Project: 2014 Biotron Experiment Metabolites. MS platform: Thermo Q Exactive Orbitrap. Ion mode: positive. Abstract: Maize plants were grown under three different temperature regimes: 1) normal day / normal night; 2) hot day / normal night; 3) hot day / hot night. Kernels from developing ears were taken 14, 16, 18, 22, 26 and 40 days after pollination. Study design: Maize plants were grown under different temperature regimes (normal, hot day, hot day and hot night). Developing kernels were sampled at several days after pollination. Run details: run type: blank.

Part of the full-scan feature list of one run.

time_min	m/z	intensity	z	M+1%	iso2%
5.79	79.0187	2.2e6	-	-	-
5.86	90.5265	5.5e6	-	-	-
5.87	102.0346	2.7e6	-	-	-
5.90	122.5478	7.8e5	-	-	-
5.90	99.5318	4.6e6	-	-	-
5.92	122.0196	9.1e5	-	-	-
5.93	150.0144	1.4e6	-	-	-
5.93	141.9782	5.5e5	-	-	-
5.97	90.5266	6.7e6	-	-	-
5.97	139.9825	3.0e6	-	-	-
6.00	99.5317	5.2e6	-	-	-
6.00	83.0611	4.1e6	-	-	-
6.02	81.5212	6.7e5	-	-	-
6.04	176.9721	6.0e5	-	-	-
6.05	186.9566	6.3e5	-	-	-
6.09	90.5265	7.3e6	-	-	-
6.15	158.9616	1.6e6	-	-	-
6.16	102.0345	6.3e6	-	-	-
6.17	83.0611	3.3e6	-	-	-
6.20	102.0344	6.8e6	-	-	-
6.20	182.9852	4.0e6	-	-	-
6.20	83.0611	3.6e6	-	-	-
6.22	90.5265	7.5e6	-	-	-
6.22	81.5212	1.3e6	-	-	-
6.23	102.0344	9.2e6	-	-	-
6.32	102.0346	8.8e6	-	-	-
6.35	83.0611	4.1e6	-	-	-
6.36	90.5266	7.2e6	-	-	-
6.36	81.5212	1.5e6	-	-	-
6.40	81.5211	1.4e6	-	-	-
6.44	90.5266	7.2e6	-	-	-
6.44	81.5211	1.5e6	-	-	-
6.45	83.0611	5.1e6	-	-	-
6.49	83.0611	4.7e6	-	-	-
6.51	98.5128	2.8e6	-	-	-
6.51	83.0612	5.5e6	-	-	-
6.54	110.0207	4.2e6	-	-	-
6.55	81.5211	1.6e6	-	-	-
6.57	83.0611	7.6e6	-	-	-
6.59	90.5265	7.1e6	-	-	-
6.60	81.5212	1.8e6	-	-	-
6.64	94.0458	6.3e5	-	-	-
6.64	81.5211	1.9e6	-	-	-
6.65	83.0611	1.0e7	-	-	-
6.66	90.5265	6.8e6	-	-	-
6.67	81.5211	2.0e6	-	-	-
6.69	102.0345	1.6e7	-	-	-
6.69	199.9879	1.9e6	-	-	-
6.69	173.0303	1.8e6	-	-	-
6.69	162.9983	1.4e6	-	-	-
6.69	171.9932	9.4e5	-	-	-
6.69	190.9931	8.3e5	-	-	-
6.72	83.0611	5.9e6	-	-	-
6.73	102.0345	1.5e7	-	-	-
6.73	81.5211	1.9e6	-	-	-
6.74	90.5266	7.0e6	-	-	-
6.77	81.5211	2.0e6	-	-	-
6.81	102.0345	1.7e7	-	-	-
6.81	194.1180	7.3e5	-	-	-
6.84	102.0345	1.9e7	-	-	-
6.86	90.5265	6.9e6	-	-	-
6.86	81.5212	2.4e6	-	-	-
6.88	217.1050	5.5e5	1	9	-
6.89	90.5266	7.2e6	-	-	-
6.89	83.0611	6.5e6	-	-	-
6.91	83.0611	6.1e6	-	-	-
6.96	102.0345	2.1e7	-	-	-
6.96	123.0492	6.7e5	-	-	-
6.96	89.5073	6.0e5	-	-	-
6.98	81.5211	2.6e6	-	-	-
6.99	90.5266	7.0e6	-	-	-
6.99	110.5224	5.6e5	-	-	-
7.00	83.0611	6.6e6	-	-	-
7.02	81.5211	2.5e6	-	-	-
7.05	110.5224	5.5e5	-	-	-
7.06	83.0611	7.0e6	-	-	-
7.07	90.5266	6.5e6	-	-	-
7.08	81.5211	2.7e6	-	-	-
7.10	83.0611	7.0e6	-	-	-
7.13	102.0345	2.2e7	-	-	-
7.14	83.0611	7.4e6	-	-	-
7.15	180.1598	8.5e5	1	9	-
7.16	83.0611	7.4e6	-	-	-
7.16	135.1019	3.5e6	-	-	-
7.17	157.0836	5.5e6	1	6	1
7.17	110.5224	5.9e5	-	-	-
7.19	83.0611	7.6e6	-	-	-
7.19	261.1308	1.3e6	1	10	-
7.19	284.2068	8.5e5	1	12	-
7.19	239.1487	6.2e5	1	10	-
7.20	89.5073	6.6e5	-	-	-
7.21	81.5211	2.8e6	-	-	-
7.22	90.5266	6.4e6	-	-	-
7.24	110.5223	5.8e5	-	-	-
7.24	83.0611	7.4e6	-	-	-
7.31	102.0345	2.4e7	-	-	-
7.31	81.5211	3.0e6	-	-	-
7.33	83.0611	8.1e6	-	-	-
7.33	89.5072	6.8e5	-	-	-
7.34	110.5224	6.5e5	-	-	-
7.34	123.0491	5.4e5	-	-	-
7.41	81.5211	3.3e6	-	-	-
7.44	305.1570	1.0e6	1	14	-
7.44	300.2017	7.6e5	1	13	-
7.44	154.9903	7.5e5	-	-	-
7.45	81.5211	3.0e6	-	-	-
7.45	114.0919	1.2e6	-	-	-
7.46	102.0345	2.6e7	-	-	-
7.49	90.5266	6.2e6	-	-	-
7.49	81.5211	3.1e6	-	-	-
7.49	89.5072	7.0e5	-	-	-
7.52	110.5224	6.2e5	-	-	-
7.53	102.0345	2.6e7	-	-	-
7.53	81.5211	3.1e6	-	-	-
7.54	90.5266	6.1e6	-	-	-
7.56	102.0345	2.8e7	-	-	-
7.57	89.5072	7.4e5	-	-	-
7.62	90.5266	5.8e6	-	-	-
7.63	81.5211	3.4e6	-	-	-
7.64	102.0345	2.7e7	-	-	-
7.66	83.0611	8.6e6	-	-	-
7.68	102.0346	2.7e7	-	-	-
7.68	90.5266	5.8e6	-	-	-
7.68	89.5073	7.8e5	-	-	-
7.70	81.5211	3.7e6	-	-	-
7.70	112.0184	7.9e5	-	-	-
7.70	89.5072	7.7e5	-	-	-
7.71	90.5266	5.6e6	-	-	-
7.72	171.0992	2.0e6	1	7	-
7.73	90.5265	5.8e6	-	-	-
7.74	102.0345	2.9e7	-	-	-
7.74	145.0355	2.9e6	-	-	-
7.76	147.0311	2.1e6	-	-	-
7.76	83.0611	8.8e6	-	-	-
7.77	90.5266	5.8e6	-	-	-
7.78	123.0492	8.6e5	1	3	-
7.80	102.0345	2.9e7	-	-	-
7.80	89.5072	7.7e5	-	-	-
7.80	81.5211	3.6e6	-	-	-
7.83	83.0611	9.3e6	-	-	-
7.84	102.0345	2.9e7	-	-	-
7.85	81.5211	3.6e6	-	-	-
7.86	123.0492	8.3e5	-	-	-
7.86	90.5266	5.6e6	-	-	-
7.86	89.5072	7.7e5	-	-	-
7.90	90.5265	5.7e6	-	-	-
7.90	81.5211	3.6e6	-	-	-
7.90	89.5072	7.8e5	-	-	-
7.90	83.0611	1.0e7	-	-	-
7.92	102.0345	3.2e7	-	-	-
7.92	110.0207	9.5e6	-	-	-
7.92	123.0491	9.6e5	-	-	-
7.95	89.5072	8.2e5	-	-	-
7.95	81.5211	3.7e6	-	-	-
7.98	89.5072	8.3e5	-	-	-
7.99	83.0611	1.1e7	-	-	-
8.00	149.1175	1.2e6	1	7	-
8.00	81.5211	3.8e6	-	-	-
8.00	110.5224	7.3e5	-	-	-
8.02	83.0611	9.9e6	-	-	-
8.03	90.5266	5.5e6	-	-	-
8.03	111.0208	2.0e6	-	-	-
8.07	81.5211	3.8e6	-	-	-
8.07	90.5266	5.4e6	-	-	-
8.09	90.5265	5.1e6	-	-	-
8.10	81.5211	3.7e6	-	-	-
8.10	130.1593	7.7e5	-	-	-
8.12	83.0611	1.0e7	-	-	-
8.13	90.5265	5.3e6	-	-	-
8.14	102.0345	3.1e7	-	-	-
8.16	123.0492	7.7e5	-	-	-
8.16	81.5211	4.1e6	-	-	-
8.16	139.0182	6.2e5	-	-	-
8.17	90.5266	5.4e6	-	-	-
8.17	89.5072	8.3e5	-	-	-
8.21	110.5224	7.3e5	-	-	-
8.22	102.0346	3.4e7	-	-	-
8.24	83.0611	1.1e7	-	-	-
8.25	89.5072	8.6e5	-	-	-
8.27	89.5072	7.8e5	-	-	-
8.28	90.5265	5.3e6	-	-	-
8.30	89.5072	7.4e5	-	-	-
8.32	102.0345	3.3e7	-	-	-
8.32	90.5265	5.1e6	-	-	-
8.33	89.5072	7.7e5	-	-	-
8.34	83.0611	1.1e7	-	-	-
8.34	109.0230	6.4e5	-	-	-
8.35	102.0346	3.3e7	-	-	-
8.35	90.5266	5.1e6	-	-	-
8.35	81.5211	4.0e6	-	-	-
8.35	89.5072	7.7e5	-	-	-
8.37	110.5224	8.2e5	-	-	-
8.39	81.5211	4.0e6	-	-	-
8.39	110.5223	6.8e5	-	-	-
8.41	83.0611	1.1e7	-	-	-
8.41	89.5072	7.9e5	-	-	-
8.43	81.5210	3.7e6	-	-	-
8.44	110.5224	7.3e5	-	-	-
8.44	89.5072	7.2e5	-	-	-
8.45	102.0345	3.3e7	-	-	-
